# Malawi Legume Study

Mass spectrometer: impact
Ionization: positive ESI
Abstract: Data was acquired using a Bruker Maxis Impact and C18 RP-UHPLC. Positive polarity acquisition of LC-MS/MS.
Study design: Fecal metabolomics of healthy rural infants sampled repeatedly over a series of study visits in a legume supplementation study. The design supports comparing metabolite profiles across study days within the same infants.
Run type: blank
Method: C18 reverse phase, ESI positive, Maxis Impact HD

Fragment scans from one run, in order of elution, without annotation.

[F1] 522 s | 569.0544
Mz <- c(80.9432, 81.0247, 83.0871, 117.0946, 131.1060, 157.1120, 175.1335, 216.9254, 226.9489, 244.1745, 285.2809, 293.1856, 486.7627, 487.7297, 501.0240, 505.8576, 525.3590, 537.2119, 565.4225, 566.6509, 569.0509)
height <- c(420, 449, 536, 754, 493, 754, 653, 1000, 826, 580, 565, 464, 609, 710, 493, 464, 435, 609, 478, 420, 725)

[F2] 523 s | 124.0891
Mz <- c(82.9377, 83.0566, 84.0544, 116.9742, 124.0874)
height <- c(10, 25, 9, 8, 1000)

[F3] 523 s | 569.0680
Mz <- c(172.0179, 186.1271, 188.2120, 215.1456, 247.8304, 280.2705, 282.2776, 286.8260, 294.9331, 295.1591, 310.3150, 311.3152, 330.2857, 383.3316, 449.1446, 464.8940, 488.3298, 565.5677, 566.5746, 567.4502)
height <- c(333, 315, 288, 333, 1000, 297, 342, 342, 369, 315, 487, 585, 306, 306, 270, 279, 288, 613, 369, 333)

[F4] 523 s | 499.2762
Mz <- c(107.9647, 137.0087, 158.9634, 171.0168, 175.1372, 184.8939, 226.9464, 239.1131, 284.8157, 315.1484, 334.9986, 344.7682, 352.3887, 388.8167, 475.3406, 475.4055, 476.3999, 477.4151, 479.3723, 497.3381, 497.3872, 499.2761)
height <- c(33, 32, 36, 63, 33, 49, 25, 25, 68, 30, 31, 34, 26, 37, 40, 198, 50, 23, 23, 94, 93, 1000)

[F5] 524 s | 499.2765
Mz <- c(82.9455, 90.9771, 97.0983, 155.0159, 158.9606, 171.0001, 171.0175, 212.2337, 226.9536, 243.1378, 254.0096, 255.2379, 327.1489, 442.3218, 455.3144, 475.4167, 476.3831, 477.4144, 496.3334, 497.2849, 497.3793, 499.2778)
height <- c(90, 99, 63, 113, 69, 69, 124, 76, 179, 63, 69, 78, 65, 74, 74, 149, 71, 95, 124, 74, 244, 1000)

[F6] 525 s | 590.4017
Mz <- c(81.0289, 197.1505, 218.9258, 233.1776, 255.1660, 298.8662, 310.3116, 320.9879, 322.2147, 346.7918, 386.8730, 400.3920, 420.7933, 420.8996, 519.2639, 538.9020, 575.7517, 587.3966, 587.5542, 588.4367, 588.5587, 590.4032)
height <- c(39, 40, 42, 54, 57, 43, 57, 42, 40, 46, 46, 40, 46, 42, 61, 43, 46, 40, 487, 69, 179, 1000)

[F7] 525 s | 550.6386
Mz <- c(111.0725, 123.0392, 123.1129, 157.0950, 162.9876, 177.1076, 216.9148, 234.2229, 282.2784, 296.3353, 298.3498, 299.3483, 344.1134, 349.2805, 535.5300, 547.4131, 547.4940, 548.3274, 548.4407, 548.5768, 548.6110, 550.6310)
height <- c(14, 20, 12, 11, 17, 12, 12, 12, 14, 12, 140, 14, 12, 13, 27, 13, 21, 25, 11, 25, 17, 1000)

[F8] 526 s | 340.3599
Mz <- c(83.0810, 85.1019, 97.0996, 135.1141, 139.1087, 151.0649, 153.0019, 162.0823, 210.9175, 254.2546, 270.2491, 284.1239, 284.3106, 284.9144, 295.1852, 298.9129, 301.0675, 322.3193, 338.1093, 338.2414, 338.3485, 340.3608)
height <- c(24, 27, 29, 20, 32, 26, 20, 27, 31, 25, 49, 27, 20, 24, 31, 30, 26, 29, 78, 30, 103, 1000)

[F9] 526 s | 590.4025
Mz <- c(80.9464, 81.0130, 115.0660, 117.0900, 184.8896, 215.1428, 226.9452, 233.1763, 249.1095, 310.3082, 353.8103, 466.3041, 524.8671, 527.6330, 541.3219, 574.4648, 587.4332, 587.5536, 588.4240, 588.4786, 588.5447, 590.4033)
height <- c(23, 24, 26, 24, 27, 45, 26, 30, 25, 26, 22, 22, 34, 29, 23, 25, 39, 269, 23, 25, 186, 1000)

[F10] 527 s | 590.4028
Mz <- c(81.0287, 117.0921, 139.0759, 157.1060, 159.0011, 175.1292, 216.9269, 247.8348, 248.1622, 310.3139, 320.8643, 352.8009, 352.9070, 388.8532, 531.2790, 568.2006, 585.3823, 587.5507, 588.3727, 588.4766, 588.5502, 590.4019)
height <- c(26, 21, 20, 25, 18, 23, 24, 32, 18, 21, 32, 23, 26, 20, 22, 24, 26, 323, 29, 24, 180, 1000)

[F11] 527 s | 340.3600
Mz <- c(80.9470, 102.0895, 111.0812, 149.1327, 183.1702, 221.1111, 221.1853, 228.2266, 269.2716, 284.2947, 284.8204, 298.3224, 304.3117, 321.1763, 322.2102, 323.3262, 325.2167, 338.1006, 338.2701, 338.3361, 338.7115, 340.3574)
height <- c(38, 30, 59, 44, 36, 45, 27, 42, 48, 33, 33, 51, 62, 38, 69, 32, 35, 36, 27, 56, 41, 1000)

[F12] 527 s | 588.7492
Mz <- c(81.0316, 175.1312, 184.8878, 197.1087, 228.1385, 248.1646, 274.1873, 371.2366, 407.1315, 504.2664, 558.0244, 566.2668, 567.1843, 570.3543, 571.4845, 574.2393, 585.4127, 585.4682, 586.0485, 586.4755, 587.0435)
height <- c(881, 429, 1000, 369, 369, 464, 381, 559, 536, 405, 595, 571, 369, 381, 452, 441, 571, 762, 595, 369, 595)

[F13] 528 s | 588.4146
Mz <- c(81.0302, 117.0922, 157.1053, 175.1337, 198.1588, 202.1581, 226.9494, 247.8310, 273.1834, 377.2763, 522.5827, 583.4063, 585.4672, 586.0588, 586.4942)
height <- c(608, 637, 382, 775, 324, 324, 402, 539, 441, 314, 304, 304, 1000, 637, 333)

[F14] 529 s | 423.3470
Mz <- c(152.9942, 158.9677, 167.0542, 169.1068, 184.8914, 238.0910, 242.8539, 244.1540, 251.9595, 252.8693, 283.1554, 295.1604, 352.8031, 355.8142, 356.9552, 365.1435, 368.9835, 382.7784, 392.2985, 421.2368, 421.3475, 423.3475)
height <- c(107, 58, 69, 52, 139, 58, 78, 55, 75, 52, 64, 72, 49, 90, 75, 107, 75, 69, 55, 405, 69, 1000)

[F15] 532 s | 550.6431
Mz <- c(111.1221, 135.1138, 199.2025, 201.1400, 223.2051, 240.2771, 281.2991, 282.2530, 296.3266, 298.3491, 299.3527, 355.2462, 375.8392, 444.6595, 446.7291, 467.8401, 498.2598, 547.3715, 547.4119, 548.3035, 548.4260, 548.6013)
height <- c(79, 51, 53, 65, 55, 55, 53, 53, 123, 1000, 222, 55, 67, 63, 65, 81, 87, 113, 65, 53, 53, 63)

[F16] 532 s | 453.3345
Mz <- c(90.9765, 97.0640, 109.0245, 123.0825, 123.0966, 138.1265, 158.9664, 165.0210, 171.0145, 184.0683, 184.1343, 187.0357, 205.0480, 218.9208, 226.9506, 252.8710, 284.8162, 302.8269, 410.2304, 436.4177, 451.2716, 453.3304)
height <- c(68, 71, 130, 76, 96, 127, 147, 79, 99, 116, 223, 551, 127, 130, 71, 107, 76, 102, 71, 234, 79, 1000)

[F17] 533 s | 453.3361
Mz <- c(90.9760, 110.0706, 133.0828, 171.0173, 184.8845, 187.0368, 202.9030, 216.9090, 240.8519, 268.2982, 273.9553, 286.8404, 314.0039, 381.3394, 386.9104, 392.1852, 394.2389, 422.0794, 450.7450, 451.2226, 451.3672, 453.3384)
height <- c(49, 47, 37, 41, 41, 714, 49, 50, 39, 39, 50, 67, 39, 39, 56, 45, 64, 41, 39, 39, 155, 1000)

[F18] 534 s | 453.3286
Mz <- c(80.9474, 158.9654, 176.0448, 186.0872, 187.0068, 187.0364, 188.0406, 192.9558, 205.0434, 206.0451, 244.1570, 261.1191, 269.2959, 284.8347, 346.8119, 407.0829, 418.7534, 436.4216, 438.2857, 451.1300, 451.4033, 453.3324)
height <- c(169, 125, 78, 81, 78, 771, 311, 112, 84, 91, 112, 95, 84, 78, 112, 81, 81, 253, 84, 74, 91, 1000)

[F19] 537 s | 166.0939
Mz <- c(80.9479, 124.0868, 125.0686, 125.0895, 138.0679, 149.0953, 151.0077)
height <- c(47, 1000, 61, 100, 72, 64, 58)

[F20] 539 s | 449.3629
Mz <- c(133.0712, 148.9944, 149.0198, 184.9807, 187.0378, 193.0795, 214.9989, 226.9547, 282.0621, 284.8125, 298.0398, 342.7726, 393.9171, 402.8069, 405.1908, 441.2226, 446.4094, 446.4499, 447.2312, 447.2654, 447.3329, 449.3625)
height <- c(32, 36, 43, 28, 109, 28, 36, 48, 36, 82, 40, 36, 28, 34, 33, 29, 51, 28, 28, 39, 99, 1000)

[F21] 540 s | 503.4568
Mz <- c(104.9958, 123.0412, 155.0002, 179.0667, 184.8887, 195.0049, 229.9975, 233.1786, 258.0717, 265.2034, 333.2018, 335.1793, 361.2072, 364.7769, 366.9799, 379.2686, 385.2318, 478.4080, 501.2787, 501.3375, 501.4028, 503.4528)
height <- c(46, 46, 48, 42, 109, 48, 44, 53, 84, 74, 42, 50, 50, 53, 53, 42, 46, 74, 57, 65, 99, 1000)

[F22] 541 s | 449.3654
Mz <- c(80.9481, 90.9758, 125.1331, 167.0358, 184.8729, 185.8969, 187.0354, 223.0623, 240.1148, 255.1321, 272.2193, 279.1540, 284.8225, 322.9857, 362.2976, 386.6923, 416.2529, 446.7899, 447.0805, 447.3001, 447.3944, 449.3608)
height <- c(15, 21, 21, 21, 22, 24, 89, 19, 26, 19, 17, 19, 24, 22, 27, 21, 17, 40, 21, 23, 40, 1000)

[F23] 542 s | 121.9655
Mz <- c(120.9657, 121.9651, 122.0411, 122.0688, 122.0935)
height <- c(49, 1000, 42, 76, 83)

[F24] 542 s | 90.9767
Mz <- c(88.0034, 88.0439)
height <- c(1000, 621)

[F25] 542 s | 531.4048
Mz <- c(87.0440, 90.9762, 101.0691, 105.0007, 141.0499, 158.9633, 176.1367, 192.9437, 200.9520, 219.9942, 226.9494, 227.9595, 242.8446, 352.7945, 379.4619, 395.7913, 396.3058, 442.7843, 461.2267, 486.3174, 529.3630, 529.4257)
height <- c(195, 380, 265, 230, 195, 292, 221, 257, 212, 195, 1000, 203, 212, 212, 319, 257, 221, 354, 239, 221, 301, 522)

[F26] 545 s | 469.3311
Mz <- c(101.0723, 107.9597, 158.9633, 168.1837, 172.0107, 184.8921, 200.9512, 219.2133, 233.0284, 285.8123, 302.8163, 329.1721, 352.8038, 371.0687, 420.7708, 466.3101, 466.5129, 467.3043, 467.3752, 467.5440, 467.8042, 469.3241)
height <- c(141, 79, 76, 71, 97, 100, 185, 94, 126, 71, 106, 150, 232, 71, 74, 135, 76, 353, 82, 74, 159, 1000)

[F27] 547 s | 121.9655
Mz <- c(118.9948, 121.9661)
height <- c(67, 1000)

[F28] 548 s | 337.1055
Mz <- c(80.9410, 123.0370, 139.1113, 145.0632, 169.0385, 212.9530, 244.1720, 252.8671, 262.2567, 269.8633, 275.0979, 275.2112, 284.1909, 289.1944, 294.2475, 304.3115, 321.3148, 323.1734, 335.0458, 335.1664, 335.2148, 337.1054)
height <- c(39, 43, 41, 59, 34, 32, 39, 43, 34, 34, 41, 34, 34, 31, 36, 32, 68, 34, 34, 38, 52, 1000)

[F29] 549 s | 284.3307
Mz <- c(80.9457, 90.9769, 115.9702, 116.9726, 132.9901, 174.9001, 184.8841, 185.0800, 186.0655, 216.9223, 217.0763, 230.8781, 233.8953, 237.1579, 247.2477, 251.9104, 252.9087, 261.9041, 273.1966, 279.9086, 280.9101, 284.3313)
height <- c(184, 56, 66, 68, 83, 71, 43, 71, 71, 58, 58, 53, 43, 93, 61, 63, 43, 58, 66, 71, 51, 1000)

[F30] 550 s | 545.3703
Mz <- c(89.0577, 131.8573, 133.0777, 186.1137, 206.9083, 208.8942, 226.8833, 226.9503, 243.9413, 263.1603, 298.3474, 300.8115, 316.9059, 339.0629, 406.2701, 411.0333, 488.9212, 528.4248, 529.4697, 543.3947, 543.4695, 545.3660)
height <- c(119, 127, 115, 107, 139, 99, 115, 278, 179, 99, 437, 111, 123, 151, 115, 123, 155, 111, 103, 179, 135, 1000)

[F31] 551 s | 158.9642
Mz <- c(90.9770, 94.0259, 114.9719, 117.9553, 135.9677)
height <- c(1000, 108, 57, 57, 60)

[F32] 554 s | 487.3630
Mz <- c(90.9786, 135.0989, 151.9283, 158.9612, 218.9277, 226.9553, 252.9762, 293.8581, 298.7975, 302.8144, 317.8532, 348.9760, 352.8124, 353.8036, 443.3315, 455.8476, 484.4426, 484.4757, 485.0677, 485.3387, 485.3799, 487.3625)
height <- c(77, 43, 49, 40, 52, 130, 49, 40, 59, 42, 54, 45, 101, 63, 59, 40, 45, 75, 43, 75, 162, 1000)

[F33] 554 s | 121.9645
Mz <- c(82.0583, 120.0100, 121.9670)
height <- c(100, 56, 1000)

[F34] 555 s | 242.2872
Mz <- c(85.1009, 86.1050, 90.9813, 99.1195, 106.9437, 160.9850, 184.8776, 228.9029, 233.9101, 242.2857)
height <- c(104, 14, 21, 13, 18, 17, 15, 15, 12, 1000)

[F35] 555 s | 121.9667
Mz <- c(80.9403, 121.9665)
height <- c(36, 1000)

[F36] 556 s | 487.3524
Mz <- c(80.9498, 122.0857, 123.9415, 128.9536, 171.0164, 176.1462, 217.1239, 226.9572, 282.8160, 305.1372, 316.8374, 350.9578, 352.8073, 362.3158, 433.0930, 449.5294, 469.5476, 479.9019, 485.2414, 485.2878, 485.3456, 485.3824)
height <- c(754, 361, 459, 393, 443, 426, 361, 951, 377, 361, 1000, 393, 787, 459, 443, 492, 377, 459, 393, 787, 410, 410)

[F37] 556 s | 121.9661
Mz <- c(98.9398, 121.9659)
height <- c(50, 1000)

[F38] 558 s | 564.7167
Mz <- c(90.9759, 133.0872, 158.9671, 164.1186, 169.0447, 226.9513, 255.0720, 282.2787, 293.9719, 294.9377, 299.3031, 310.3150, 397.0582, 400.0169, 497.3838, 498.3857, 543.0048, 561.3254, 561.4782, 562.3310, 562.4542, 564.7131)
height <- c(302, 120, 334, 149, 105, 738, 124, 204, 120, 280, 153, 400, 156, 131, 109, 105, 185, 233, 105, 233, 120, 1000)

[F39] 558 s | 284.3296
Mz <- c(80.9473, 90.9792, 123.0552, 129.1711, 140.1332, 148.9313, 172.0344, 215.1281, 216.9241, 220.8635, 228.8977, 240.8692, 241.9610, 244.1770, 246.9070, 253.9107, 256.8969, 256.9250, 261.8731, 262.8257, 280.8975, 281.9015)
height <- c(759, 356, 265, 288, 379, 299, 230, 242, 1000, 506, 414, 265, 265, 230, 471, 368, 242, 356, 265, 230, 242, 299)

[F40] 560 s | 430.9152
Mz <- c(90.9752, 107.9665, 158.9622, 184.8907, 226.8654, 226.9538, 227.9503, 233.9880, 244.1879, 250.8853, 312.9895, 319.2913, 362.1802, 363.9405, 371.2720, 378.7890, 408.6855, 428.2990, 428.3718, 429.1327, 429.2818, 429.3265)
height <- c(511, 88, 198, 149, 67, 1000, 85, 82, 70, 76, 70, 73, 67, 85, 82, 88, 70, 103, 122, 103, 213, 316)

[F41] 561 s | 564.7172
Mz <- c(90.9773, 116.0799, 158.9642, 177.1192, 202.9626, 206.1240, 216.1500, 226.9521, 267.2647, 282.2803, 294.9355, 299.3108, 310.3155, 314.3533, 352.7985, 362.9209, 548.8467, 561.3984, 561.4807, 562.3791, 562.4451, 564.7177)
height <- c(200, 122, 275, 97, 106, 131, 106, 1000, 156, 466, 97, 213, 316, 119, 141, 206, 116, 334, 94, 178, 97, 962)

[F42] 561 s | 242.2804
Mz <- c(90.9785, 104.9891, 107.9699, 113.1314, 195.1129, 198.0801, 213.9876)
height <- c(963, 926, 778, 630, 1000, 815, 740)

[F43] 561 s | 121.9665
Mz <- c(95.0305, 121.9665)
height <- c(44, 1000)

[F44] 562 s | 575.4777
Mz <- c(200.1221, 200.9511, 224.8513, 226.9519, 240.9705, 258.0052, 263.2382, 326.3780, 333.2492, 336.1651, 336.9340, 355.0065, 388.9794, 389.1902, 390.9038, 442.2332, 459.1909, 527.9857, 573.3582, 573.4307, 573.4759, 575.4758)
height <- c(32, 70, 37, 41, 25, 24, 22, 30, 105, 24, 96, 23, 25, 35, 27, 23, 29, 24, 40, 45, 76, 1000)

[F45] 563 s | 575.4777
Mz <- c(90.9772, 152.0114, 155.1454, 200.9514, 216.9230, 226.9552, 268.9439, 300.9673, 309.2432, 333.2048, 333.2552, 334.2520, 336.9254, 371.1988, 389.2255, 392.8699, 556.5121, 572.0396, 572.5341, 573.3605, 573.4938, 575.4775)
height <- c(18, 18, 13, 31, 16, 16, 13, 14, 16, 13, 69, 28, 30, 15, 14, 13, 14, 20, 14, 23, 25, 1000)

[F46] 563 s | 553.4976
Mz <- c(298.3478, 550.6303, 551.6319)
height <- c(85, 1000, 537)

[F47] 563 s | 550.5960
Mz <- c(158.9623, 184.9989, 216.9197, 237.2297, 266.2480, 294.2442, 296.3234, 298.3486, 299.3531, 311.2635, 548.3925, 548.6069)
height <- c(152, 105, 181, 157, 107, 374, 102, 1000, 385, 107, 110, 115)

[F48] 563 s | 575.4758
Mz <- c(80.9451, 117.0877, 135.0035, 177.1219, 184.0136, 301.0133, 322.9481, 332.2661, 333.2522, 336.9262, 368.9217, 408.9413, 409.2553, 415.9316, 439.8176, 517.4342, 550.9315, 572.4749, 573.3973, 573.4437, 573.4959, 575.4779)
height <- c(16, 17, 37, 20, 18, 22, 18, 21, 37, 25, 18, 30, 24, 20, 21, 22, 17, 39, 47, 46, 51, 1000)

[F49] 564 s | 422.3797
Mz <- c(90.9783, 90.9920, 107.9651, 148.1145, 158.9645, 162.9838, 184.8831, 216.8544, 216.9213, 226.9372, 252.8481, 254.8151, 269.9750, 279.0092, 294.9739, 336.2623, 353.0650, 354.9042, 355.1357, 394.7482, 407.3206, 422.3768)
height <- c(151, 115, 79, 125, 158, 72, 102, 86, 158, 125, 109, 76, 99, 118, 82, 161, 92, 72, 79, 76, 72, 1000)

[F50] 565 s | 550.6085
Mz <- c(140.0694, 244.1792, 294.2420, 296.3359, 298.3493, 299.3519, 310.9069)
height <- c(64, 55, 75, 71, 1000, 133, 51)

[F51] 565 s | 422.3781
Mz <- c(123.0445, 134.0954, 153.0551, 158.9533, 171.0448, 184.8875, 218.9202, 226.9518, 228.9591, 251.1269, 251.1658, 254.9424, 308.8423, 310.8295, 336.2184, 336.2734, 337.2799, 340.9627, 353.7969, 374.9249, 379.1308, 422.3780)
height <- c(43, 121, 37, 63, 35, 36, 55, 78, 36, 55, 37, 36, 35, 35, 58, 194, 49, 42, 63, 49, 42, 1000)

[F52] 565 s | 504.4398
Mz <- c(90.9702, 97.1010, 137.0005, 163.1075, 177.0915, 182.8936, 184.8912, 208.0907, 251.2196, 268.9635, 346.9766, 368.7853, 381.0245, 439.1482, 445.2871, 455.9871, 461.0044, 501.2336, 501.3395, 501.4348, 502.3783, 504.4415)
height <- c(53, 45, 73, 49, 75, 57, 130, 55, 65, 95, 51, 51, 49, 67, 45, 47, 85, 53, 105, 45, 178, 1000)

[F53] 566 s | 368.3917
Mz <- c(95.0133, 132.9859, 135.0057, 183.0611, 184.8869, 190.9178, 242.2497, 252.1301, 255.1298, 265.1348, 279.1997, 282.1508, 284.2965, 301.0183, 307.1622, 323.1761, 325.9933, 352.2608, 362.2191, 366.1420, 366.4074, 368.3862)
height <- c(73, 73, 131, 54, 166, 73, 89, 64, 73, 83, 83, 137, 57, 92, 96, 61, 54, 67, 89, 210, 96, 1000)

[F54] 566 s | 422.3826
Mz <- c(90.9771, 100.0812, 119.0045, 134.1008, 148.1113, 181.0884, 184.1334, 216.9243, 218.9210, 226.9489, 251.1525, 281.1278, 284.8101, 296.3083, 322.1492, 336.2780, 337.0218, 337.2766, 379.3174, 392.3181, 419.3173, 422.3816)
height <- c(127, 50, 36, 34, 36, 37, 34, 74, 66, 107, 43, 44, 41, 37, 43, 56, 37, 68, 47, 37, 43, 1000)

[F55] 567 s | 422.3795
Mz <- c(80.9464, 90.9771, 121.9606, 139.0733, 158.9613, 208.9014, 216.9207, 217.0087, 226.9385, 237.1111, 250.1562, 253.0371, 258.0025, 284.8435, 305.0889, 321.1368, 336.2612, 336.7270, 337.2771, 350.2911, 420.2299, 422.3800)
height <- c(83, 70, 38, 33, 32, 35, 119, 27, 43, 58, 50, 40, 32, 27, 33, 34, 37, 28, 67, 28, 37, 1000)

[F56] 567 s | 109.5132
Mz <- c(97.0086, 98.9492, 106.0155)
height <- c(1000, 253, 928)

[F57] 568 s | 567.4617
Mz <- c(87.9787, 92.9816, 124.0907, 135.0045, 184.8928, 226.9531, 266.2895, 282.2815, 283.2866, 311.2897, 312.3264, 342.1987, 362.9178, 430.9178, 564.3940, 564.5046, 564.6372, 564.7067, 565.0535, 565.3397, 565.5836, 567.4599)
height <- c(63, 52, 51, 52, 89, 280, 49, 101, 81, 63, 73, 60, 57, 57, 65, 60, 63, 51, 78, 101, 90, 1000)

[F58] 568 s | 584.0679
Mz <- c(183.0238, 184.8836, 209.1179, 226.9533, 242.2865, 291.2354, 319.2222, 327.3394, 341.2743, 349.2277, 352.8981, 388.9046, 425.8871, 448.8197, 468.9830, 493.0421, 535.4182, 558.0267, 563.5457, 568.7166, 574.3922, 582.3643)
height <- c(326, 419, 279, 279, 268, 268, 302, 302, 302, 279, 407, 349, 291, 302, 268, 349, 268, 547, 407, 349, 291, 1000)

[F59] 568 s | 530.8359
Mz <- c(90.9774, 95.0855, 158.9665, 193.0462, 205.1255, 213.0105, 213.0539, 213.9723, 226.9519, 233.0329, 254.2463, 284.0342, 311.1216, 326.8725, 376.9107, 394.9747, 409.6576, 426.8134, 465.4602, 527.5283, 528.9475, 529.2806)
height <- c(269, 67, 388, 52, 61, 49, 85, 58, 1000, 52, 52, 52, 56, 54, 54, 74, 65, 87, 54, 52, 70, 54)

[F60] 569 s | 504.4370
Mz <- c(135.0024, 135.9697, 169.0074, 184.8910, 185.8962, 200.9743, 223.0982, 226.9487, 252.8842, 268.9737, 270.9865, 320.8666, 326.8846, 362.1501, 371.1610, 419.2019, 439.1476, 441.3161, 501.3829, 502.3403, 502.3780, 504.4374)
height <- c(21, 24, 23, 66, 27, 22, 25, 32, 56, 27, 43, 62, 22, 25, 30, 29, 24, 23, 54, 43, 73, 1000)

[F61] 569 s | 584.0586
Mz <- c(107.9705, 133.0809, 158.9616, 168.1324, 177.1146, 184.8875, 238.2283, 242.8476, 310.8406, 327.2458, 328.2141, 339.2683, 343.2184, 405.0876, 416.8691, 419.1173, 530.3538, 571.3718, 580.6340, 581.4656, 582.3766, 584.0565)
height <- c(150, 150, 179, 185, 150, 208, 168, 150, 353, 168, 208, 191, 150, 150, 179, 173, 179, 150, 179, 324, 474, 1000)

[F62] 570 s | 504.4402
Mz <- c(80.9470, 134.9975, 190.0219, 198.0276, 202.9023, 206.8938, 218.9173, 226.2158, 233.0105, 233.0450, 267.0818, 320.8592, 357.1611, 379.0127, 460.0263, 501.2781, 501.3542, 501.4034, 502.3745, 502.4212, 502.5317, 504.4423)
height <- c(62, 49, 64, 53, 70, 53, 51, 51, 56, 56, 72, 47, 51, 47, 58, 91, 62, 54, 58, 62, 54, 1000)

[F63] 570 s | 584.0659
Mz <- c(81.0340, 84.0796, 89.0559, 90.9696, 104.0544, 158.9888, 168.8849, 184.8924, 198.9643, 221.1152, 237.2333, 293.1685, 336.2009, 451.0029, 531.7068, 541.3411, 580.6655, 581.3092, 581.4894, 581.5295, 581.6052, 582.3625)
height <- c(327, 250, 327, 327, 269, 269, 231, 308, 221, 231, 308, 240, 490, 279, 308, 231, 337, 346, 433, 240, 279, 1000)
